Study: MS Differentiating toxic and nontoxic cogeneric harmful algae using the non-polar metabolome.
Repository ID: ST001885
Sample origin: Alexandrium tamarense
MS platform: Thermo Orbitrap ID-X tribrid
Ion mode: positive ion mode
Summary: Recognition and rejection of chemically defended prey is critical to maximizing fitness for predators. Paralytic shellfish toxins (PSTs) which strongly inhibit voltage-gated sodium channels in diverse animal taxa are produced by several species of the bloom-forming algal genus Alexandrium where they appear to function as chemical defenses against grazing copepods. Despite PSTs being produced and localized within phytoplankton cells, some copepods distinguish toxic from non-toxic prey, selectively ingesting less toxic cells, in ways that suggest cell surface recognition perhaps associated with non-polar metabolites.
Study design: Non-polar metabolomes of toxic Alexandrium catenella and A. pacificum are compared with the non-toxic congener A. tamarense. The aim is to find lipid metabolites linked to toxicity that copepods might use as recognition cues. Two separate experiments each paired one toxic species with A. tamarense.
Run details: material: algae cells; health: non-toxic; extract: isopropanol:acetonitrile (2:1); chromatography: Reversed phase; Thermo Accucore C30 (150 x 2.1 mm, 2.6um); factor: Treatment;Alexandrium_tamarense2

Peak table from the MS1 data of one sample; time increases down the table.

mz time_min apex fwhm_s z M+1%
653.441 3.29 1.1e6 4 - -
1596.104 3.29 8.8e5 3 - -
810.529 3.29 7.6e5 5 1 76
465.514 3.29 6.9e5 6 - -
1567.123 3.29 6.1e5 2 - -
1425.006 3.30 3.0e6 3 1 102
754.562 3.30 1.6e6 4 - -
746.557 3.30 1.5e6 4 1 57
173.448 3.30 1.4e6 8 - -
297.279 3.30 6.7e5 4 - -
778.714 3.30 5.8e5 4 - -
607.436 3.31 2.4e6 4 1 41
845.517 3.31 2.3e6 4 1 47
612.462 3.31 2.2e6 3 1 46
620.510 3.31 1.5e6 4 1 28
1400.982 3.31 1.4e6 3 1 106
574.447 3.31 5.9e5 4 - -
740.546 3.32 2.8e6 4 1 54
698.499 3.32 2.5e6 4 1 51
808.524 3.32 9.8e5 3 1 33
333.242 3.32 8.3e5 4 - -
717.550 3.32 7.7e5 6 - -
590.429 3.32 6.8e5 3 - -
716.567 3.33 2.6e6 4 1 62
589.425 3.33 1.1e6 4 - -
1236.849 3.33 7.6e5 3 1 40
600.462 3.33 7.2e5 3 1 47
629.418 3.34 4.8e6 4 1 65
652.494 3.34 4.6e6 4 1 44
740.531 3.34 2.1e6 3 1 35
804.599 3.34 1.4e6 3 1 50
831.617 3.34 7.1e5 10 - -
824.572 3.34 6.7e5 3 - -
834.540 3.34 6.4e5 2 1 37
1235.846 3.34 6.0e5 3 - -
736.513 3.35 2.7e6 4 1 50
816.598 3.35 1.4e6 4 1 45
762.531 3.35 1.2e6 6 1 63
636.520 3.35 7.7e5 4 - -
823.568 3.35 7.3e5 4 - -
447.347 3.36 4.8e6 12 1 32
492.405 3.36 3.4e6 9 1 33
668.546 3.36 2.8e6 4 1 46
645.470 3.36 2.4e6 3 1 46
534.452 3.36 2.4e6 4 1 24
821.518 3.36 1.3e6 4 1 54
548.467 3.36 1.2e6 4 1 34
745.487 3.36 6.0e5 2 1 40
621.470 3.36 5.7e5 4 - -
903.667 3.37 2.3e6 4 1 60
824.646 3.37 2.0e6 4 1 41
712.572 3.37 1.5e6 6 1 50
469.329 3.37 1.3e6 8 1 27
666.531 3.37 5.7e5 5 1 37
590.445 3.37 2.1e6 4 1 33
684.541 3.37 1.3e6 6 1 43
754.619 3.37 1.2e6 6 1 43
768.635 3.37 9.3e5 5 1 45
584.489 3.37 5.6e5 3 1 35
814.583 3.38 1.0e6 5 1 55
689.496 3.38 6.7e5 4 1 39
806.541 3.39 5.1e6 4 1 51
419.397 3.41 2.8e6 4 1 22
865.579 3.41 2.4e6 4 - -
441.453 3.41 1.7e6 5 1 30
815.805 3.41 1.5e6 3 1 59
843.755 3.42 4.4e6 5 1 61
442.473 3.42 2.6e6 5 1 35
798.588 3.42 2.4e6 13 - -
859.539 3.42 1.6e6 4 1 54
470.504 3.42 1.5e6 5 1 35
652.551 3.42 1.3e6 7 1 42
629.475 3.42 1.1e6 6 - -
865.737 3.42 1.1e6 4 1 64
624.520 3.42 1.1e6 7 1 48
698.536 3.42 9.5e5 8 1 48
880.928 3.42 7.5e5 4 1 69
173.449 3.42 5.5e5 6 - -
616.461 3.43 1.6e6 4 1 54
589.483 3.43 1.1e6 7 1 37
863.599 3.43 6.9e5 5 1 52
746.536 3.43 6.1e5 6 1 68
703.491 3.43 5.8e5 8 - -
787.693 3.44 1.1e6 6 1 51
628.551 3.44 9.4e5 4 1 36
576.483 3.44 9.3e5 4 1 31
726.567 3.44 7.9e5 6 1 64
762.565 3.45 1.0e6 4 1 33
1256.736 3.45 1.0e6 4 1 64
748.572 3.45 9.3e5 6 1 50
670.504 3.45 8.0e5 4 1 50
627.460 3.45 6.4e5 5 1 41
780.620 3.46 2.2e6 4 1 51
954.703 3.46 9.0e5 8 1 67
871.533 3.46 8.2e5 3 1 64
436.342 3.46 7.3e5 10 - -
889.511 3.46 5.4e5 3 1 59
853.579 3.47 3.4e6 4 - -
650.535 3.47 2.0e6 6 1 42
631.433 3.47 1.6e6 3 1 53
